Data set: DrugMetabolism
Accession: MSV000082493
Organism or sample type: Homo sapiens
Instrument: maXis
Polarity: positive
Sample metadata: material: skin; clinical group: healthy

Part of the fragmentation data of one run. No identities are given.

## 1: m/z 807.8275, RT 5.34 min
strong (>30%): 807.8241 804.5115
medium (5-30%): 803.5146 805.5189 806.1709 311.2955 312.2963 805.8455
weak (<5%): 117.0882 133.0877

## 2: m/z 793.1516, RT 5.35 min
strong (>30%): 793.1505
medium (5-30%): 791.4942 791.1643 311.2966 337.1019
weak (<5%): 789.5215 133.0852 790.5533 790.5054 188.1025

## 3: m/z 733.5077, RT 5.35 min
strong (>30%): 733.5070
medium (5-30%): 731.4651
weak (<5%): 603.4249 731.9467 535.6837 227.1285 731.1609 117.0823 311.2880 395.3767

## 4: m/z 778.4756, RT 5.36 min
strong (>30%): 778.4758
medium (5-30%): 311.2945 776.8266 776.4935 775.4603 312.2971 775.5291
weak (<5%): 463.3121 144.0770 133.0853

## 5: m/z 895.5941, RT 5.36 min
strong (>30%): 895.5963
medium (5-30%): 892.5671 893.5801 891.5568
weak (<5%): 457.3756 892.5067 382.7908 793.1483 893.0713 876.4235

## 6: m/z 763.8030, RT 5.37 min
strong (>30%): 763.7986
medium (5-30%): 762.1456 311.2955 761.8083 760.4918 761.5004
weak (<5%): 133.0831 177.1151 312.2966 233.1717

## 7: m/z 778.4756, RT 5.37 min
strong (>30%): 778.4749
medium (5-30%): 311.2962 776.8224 776.4796 775.5217 312.2971 337.1087
weak (<5%): 89.0550 775.4594 210.1122

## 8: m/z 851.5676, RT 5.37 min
strong (>30%): 851.5701
medium (5-30%): 848.5414 849.0374 847.5330 849.5607
weak (<5%): 311.2911 793.4860 849.8422 849.4145 565.2999

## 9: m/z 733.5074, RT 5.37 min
strong (>30%): 733.5054
medium (5-30%): 311.2937 731.4935 133.0834 731.4354 312.2955
weak (<5%): 320.1766 124.0805 166.0928 232.1259

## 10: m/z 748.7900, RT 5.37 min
strong (>30%): 748.7908
medium (5-30%): 311.2946 747.1372 312.2952 188.1005
weak (<5%): 745.4828 177.1132 89.0554 166.0881 133.0835

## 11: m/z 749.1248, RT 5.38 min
strong (>30%): 749.1240
medium (5-30%): 747.4734 311.2942 747.1420
weak (<5%): 133.0820 746.5259 312.2950 210.1186 745.5067 745.8177

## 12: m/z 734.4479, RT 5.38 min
strong (>30%): 734.4495
medium (5-30%): 311.2938 732.7908 732.4643
weak (<5%): 166.0857 312.2989 89.0562 731.4716 731.4472 133.0838

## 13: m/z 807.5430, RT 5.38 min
strong (>30%): 807.5430
medium (5-30%): 804.5142 805.0106 805.5226 803.5162 806.0137
weak (<5%): 749.4456 804.5806 749.1226 803.9758

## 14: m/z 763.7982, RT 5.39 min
strong (>30%): 763.7972 760.4860 760.9896 761.4902
medium (5-30%): 311.2964 761.8089 762.1458 761.9898 746.0894 133.0844

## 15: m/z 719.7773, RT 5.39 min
strong (>30%): 719.7731
medium (5-30%): 311.2954 717.7825 716.4589 718.1162
weak (<5%): 312.2923 133.0825 717.5200 144.0742 221.1382

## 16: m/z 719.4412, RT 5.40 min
strong (>30%): 719.4398
medium (5-30%): 311.2954 717.7848 716.4558 312.2980
weak (<5%): 716.9577 717.4496 166.0876 717.4969 133.0832

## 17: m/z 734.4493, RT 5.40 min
strong (>30%): 734.4498
medium (5-30%): 732.4600 311.2955 732.7974
weak (<5%): 177.1125 312.2959 731.4908 188.0988 343.2456 731.3832

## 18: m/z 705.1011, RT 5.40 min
strong (>30%): 705.0981
medium (5-30%): 311.2947 703.1145 703.4481
weak (<5%): 365.1335 312.2986 89.0551 188.1057 177.1101 337.0954

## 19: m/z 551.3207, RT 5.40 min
strong (>30%): 551.3214
medium (5-30%): 549.3715
weak (<5%): 548.3511 549.3185 477.2496 261.1100 89.0562 451.2627 549.4784 491.3062

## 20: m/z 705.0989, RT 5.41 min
strong (>30%): 705.0975
medium (5-30%): 703.4461 311.2949 703.1086
weak (<5%): 312.3000 337.1065 133.0853 365.1334 177.1133 188.1027

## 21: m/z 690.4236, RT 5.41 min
strong (>30%): 690.4221
medium (5-30%): 311.2945 688.4350 688.7736 133.0830
weak (<5%): 188.1026 687.4653 312.2963 177.1101 89.0563

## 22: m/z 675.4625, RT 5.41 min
strong (>30%): 675.4655
medium (5-30%): 311.2948 365.1366
weak (<5%): 337.1039 673.7604 312.2986 673.4534 177.1115 672.4481 133.0816

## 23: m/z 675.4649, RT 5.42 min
strong (>30%): 675.4647
medium (5-30%): 311.2950 672.4362 673.7626 365.1355
weak (<5%): 133.0824 673.4362 672.9367 673.4773 337.1017

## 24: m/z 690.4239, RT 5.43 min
strong (>30%): 690.4235
medium (5-30%): 311.2960 688.4271 687.4695 688.7762 312.2951
weak (<5%): 243.1584 177.1062 683.4589 675.4092

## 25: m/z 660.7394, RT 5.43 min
strong (>30%): 660.7358
medium (5-30%): 311.2944 133.0811 312.3011
weak (<5%): 659.0839 199.1238 89.0564 210.1212 155.0996 232.1271

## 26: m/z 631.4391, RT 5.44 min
strong (>30%): 631.4391
medium (5-30%): 629.4429 311.2963
weak (<5%): 133.0839 335.2210 177.1096 628.4053 312.2946 89.0552 629.7253

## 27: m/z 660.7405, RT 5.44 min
strong (>30%): 660.7374
medium (5-30%): 311.2957 177.1114 658.4224 133.0842 659.0904 210.1144 188.1052 657.4423
weak (<5%): 183.0638

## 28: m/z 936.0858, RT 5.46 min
strong (>30%): 936.0828
medium (5-30%): 311.2944 933.6008 933.1032 934.0900
weak (<5%): 931.6660 312.2992 932.5513 933.5422 932.6823

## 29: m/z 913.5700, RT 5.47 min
strong (>30%): 913.5703
medium (5-30%): 911.5895 311.2929 911.0908
weak (<5%): 909.6271 133.0850 912.0502 312.3004 910.6381 910.5448

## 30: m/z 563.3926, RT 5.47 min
strong (>30%): 207.1352 563.3915 267.1580 560.4233 298.1385 251.1249
medium (5-30%): 208.1369 165.0877 561.4192 266.1485
